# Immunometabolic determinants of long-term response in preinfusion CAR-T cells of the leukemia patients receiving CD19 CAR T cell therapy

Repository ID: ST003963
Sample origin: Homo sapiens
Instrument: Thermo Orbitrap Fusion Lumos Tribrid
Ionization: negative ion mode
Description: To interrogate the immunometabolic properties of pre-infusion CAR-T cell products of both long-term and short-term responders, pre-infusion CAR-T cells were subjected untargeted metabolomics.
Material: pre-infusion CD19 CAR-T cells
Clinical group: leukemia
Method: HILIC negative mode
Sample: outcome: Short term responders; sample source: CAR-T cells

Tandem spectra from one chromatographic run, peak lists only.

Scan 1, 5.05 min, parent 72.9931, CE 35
50.715 99
51.326 46
54.624 43
54.841 41
58.119 39
65.494 44
72.993 100

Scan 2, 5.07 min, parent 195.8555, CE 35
61.988 100
177.895 4

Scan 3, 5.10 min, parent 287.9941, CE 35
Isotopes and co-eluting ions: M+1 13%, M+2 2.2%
59.014 100
60.017 12
61.988 5
204.974 8
228.974 7
229.885 13

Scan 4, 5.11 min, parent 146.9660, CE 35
61.988 100

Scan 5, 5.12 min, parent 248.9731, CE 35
58.030 3
61.988 3
68.995 3
78.949 2
157.001 2
205.098 2
248.973 100

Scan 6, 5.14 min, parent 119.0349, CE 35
59.014 100

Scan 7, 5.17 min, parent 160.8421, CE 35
59.014 3
89.024 7
99.925 5
116.928 57
142.925 7
160.842 100

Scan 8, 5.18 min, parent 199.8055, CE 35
61.988 15
162.839 100
164.836 94
199.805 42

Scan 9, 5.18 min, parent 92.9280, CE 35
50.054 5
59.014 81
64.006 44
65.014 78
65.998 22
77.974 5
92.928 100

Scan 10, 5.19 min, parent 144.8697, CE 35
57.034 4
59.013 11
81.034 5
83.050 13
87.008 5
99.045 6
99.081 7
101.060 13
105.092 4
144.869 100

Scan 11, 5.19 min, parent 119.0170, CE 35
59.014 100

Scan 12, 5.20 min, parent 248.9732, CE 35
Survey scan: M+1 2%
58.030 3
125.022 2
166.181 3
248.973 100

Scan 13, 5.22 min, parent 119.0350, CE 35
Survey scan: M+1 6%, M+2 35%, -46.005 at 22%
59.014 100

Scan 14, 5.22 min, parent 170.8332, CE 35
59.013 12
83.050 6
85.995 4
86.922 4
109.065 10
111.081 6
111.898 6
126.092 5
127.076 15
127.112 8
128.900 11
128.929 4
134.047 8
170.832 100

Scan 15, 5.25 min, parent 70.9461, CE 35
50.715 100
59.612 43

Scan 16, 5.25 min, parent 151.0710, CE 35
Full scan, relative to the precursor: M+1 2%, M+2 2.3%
86.051 32
88.067 100
106.077 91
107.050 6
118.899 8
151.070 40

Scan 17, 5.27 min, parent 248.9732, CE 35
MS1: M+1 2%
59.014 4
61.886 3
70.946 5
96.112 4
100.042 3
125.046 3
170.834 3
248.973 100

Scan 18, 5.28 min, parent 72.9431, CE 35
50.714 100
70.499 64

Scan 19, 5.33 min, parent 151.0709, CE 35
86.051 35
88.067 100
106.077 88
118.899 5
151.071 35

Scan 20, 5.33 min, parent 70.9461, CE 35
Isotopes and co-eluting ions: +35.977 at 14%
50.714 100
52.067 80
67.642 79

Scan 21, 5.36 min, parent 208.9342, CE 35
52.036 23
92.995 32
142.992 40
154.947 100
172.957 24

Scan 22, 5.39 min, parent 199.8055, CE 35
59.014 7
61.988 5
162.839 100
164.836 95
199.805 41

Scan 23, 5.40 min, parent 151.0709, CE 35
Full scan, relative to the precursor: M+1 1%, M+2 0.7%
86.051 31
88.067 100
106.077 84
151.071 32

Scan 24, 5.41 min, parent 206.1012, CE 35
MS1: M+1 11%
56.963 6
92.058 100
96.033 48
107.966 6
148.048 16
166.052 5
183.974 6
188.091 63
206.101 35

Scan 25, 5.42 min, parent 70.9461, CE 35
50.687 98
51.600 93
56.409 100

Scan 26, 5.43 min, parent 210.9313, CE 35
59.014 65
68.995 59
96.929 48
103.884 48
104.995 67
140.900 52
142.992 80
145.931 49
154.947 100

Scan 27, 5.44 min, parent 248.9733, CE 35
55.716 3
58.384 3
65.651 3
108.620 3
114.863 3
117.251 3
118.148 3
138.719 3
140.756 3
149.619 4
149.629 5
149.637 3
164.338 3
240.375 3
248.973 100

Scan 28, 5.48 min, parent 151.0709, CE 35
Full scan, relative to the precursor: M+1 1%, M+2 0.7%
86.051 36
88.067 100
106.077 94
118.899 4
151.070 34

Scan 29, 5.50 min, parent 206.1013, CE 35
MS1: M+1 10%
64.921 6
90.992 7
92.058 100
96.032 50
148.048 17
188.091 69
206.101 29

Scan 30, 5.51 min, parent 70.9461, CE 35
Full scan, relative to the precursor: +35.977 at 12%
51.495 100
58.251 100
58.644 95
64.972 93

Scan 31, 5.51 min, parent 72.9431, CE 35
50.715 100
59.881 71

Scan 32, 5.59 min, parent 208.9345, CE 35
55.074 22
77.096 21
99.913 27
146.076 24
154.947 100
166.849 22

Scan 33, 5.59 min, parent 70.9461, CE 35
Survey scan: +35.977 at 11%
50.714 100
52.191 74
54.213 73
57.703 66
58.336 67
61.781 83
63.103 70
69.043 66

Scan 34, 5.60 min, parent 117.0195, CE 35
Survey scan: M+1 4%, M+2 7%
59.014 100

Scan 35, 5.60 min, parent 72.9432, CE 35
52.371 100
59.482 97

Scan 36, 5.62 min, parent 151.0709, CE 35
86.051 36
88.067 100
106.077 93
151.071 33

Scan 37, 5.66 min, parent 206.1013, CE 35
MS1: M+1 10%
92.058 100
96.033 49
107.099 6
148.048 12
188.091 49
206.101 19

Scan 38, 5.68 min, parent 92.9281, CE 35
57.891 4
59.013 62
63.090 4
64.006 29
65.014 76
65.998 10
92.928 100

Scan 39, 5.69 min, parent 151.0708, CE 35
86.051 37
88.067 100
92.928 11
106.077 95
118.900 7
151.071 35

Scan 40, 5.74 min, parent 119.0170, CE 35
59.013 100

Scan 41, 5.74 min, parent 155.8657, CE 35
59.014 100
60.017 8
61.988 7
155.866 33

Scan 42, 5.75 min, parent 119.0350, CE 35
59.014 100

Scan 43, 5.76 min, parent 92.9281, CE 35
56.029 6
59.014 95
60.017 10
64.006 41
65.014 100
65.998 25
92.928 80

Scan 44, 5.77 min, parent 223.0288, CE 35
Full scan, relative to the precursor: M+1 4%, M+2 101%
59.013 49
70.946 100
128.999 17
140.922 7
223.027 17

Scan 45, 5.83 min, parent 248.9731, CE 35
59.013 2
70.929 2
92.928 2
94.924 3
162.170 2
178.984 2
227.019 2
248.973 100

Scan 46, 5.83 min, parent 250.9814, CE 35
68.995 100
72.943 16
112.985 70
120.920 19
178.983 65
196.994 89
201.946 18

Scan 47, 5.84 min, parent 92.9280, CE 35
59.014 68
60.017 6
60.929 5
64.006 33
65.014 80
65.998 27
92.928 100

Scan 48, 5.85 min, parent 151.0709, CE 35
86.051 38
88.067 100
92.928 34
106.077 83
115.003 4
118.899 8
151.070 25

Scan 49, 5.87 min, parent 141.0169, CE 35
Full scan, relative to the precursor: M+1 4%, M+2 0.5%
59.014 100

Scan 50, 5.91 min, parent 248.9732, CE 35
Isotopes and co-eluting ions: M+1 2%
57.971 2
59.014 3
71.956 2
73.009 2
92.928 3
94.925 5
100.022 2
248.973 100

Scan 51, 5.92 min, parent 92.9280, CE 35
59.014 67
60.017 6
64.006 38
65.014 86
65.998 26
92.928 100

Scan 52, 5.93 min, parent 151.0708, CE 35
71.014 4
86.051 34
88.067 99
92.928 35
106.077 100
118.899 5
151.070 36

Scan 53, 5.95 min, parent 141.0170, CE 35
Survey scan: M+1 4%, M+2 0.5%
59.013 100

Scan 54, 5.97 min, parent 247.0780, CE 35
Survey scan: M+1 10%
72.009 15
148.048 44
165.074 100

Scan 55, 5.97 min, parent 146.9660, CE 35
61.988 100

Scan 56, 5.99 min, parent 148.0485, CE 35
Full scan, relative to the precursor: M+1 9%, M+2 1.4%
59.014 43
75.074 12
80.883 14
92.905 14
103.956 22
148.048 100

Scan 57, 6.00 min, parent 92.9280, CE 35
59.013 100
60.017 6
64.006 35
65.014 98
65.998 22
92.928 90

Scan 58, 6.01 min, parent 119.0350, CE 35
59.013 100

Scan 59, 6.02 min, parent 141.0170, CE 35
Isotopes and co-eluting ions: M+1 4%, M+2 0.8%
59.014 100

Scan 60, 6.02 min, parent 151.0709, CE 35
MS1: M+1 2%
86.051 30
88.067 100
92.928 23
106.077 95
151.070 34

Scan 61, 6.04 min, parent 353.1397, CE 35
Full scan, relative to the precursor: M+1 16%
72.009 8
148.048 38
165.075 100
353.139 10

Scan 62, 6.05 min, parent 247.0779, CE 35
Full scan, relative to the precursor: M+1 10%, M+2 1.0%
72.009 15
148.048 48
165.075 100

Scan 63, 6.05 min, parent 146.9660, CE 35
61.988 100
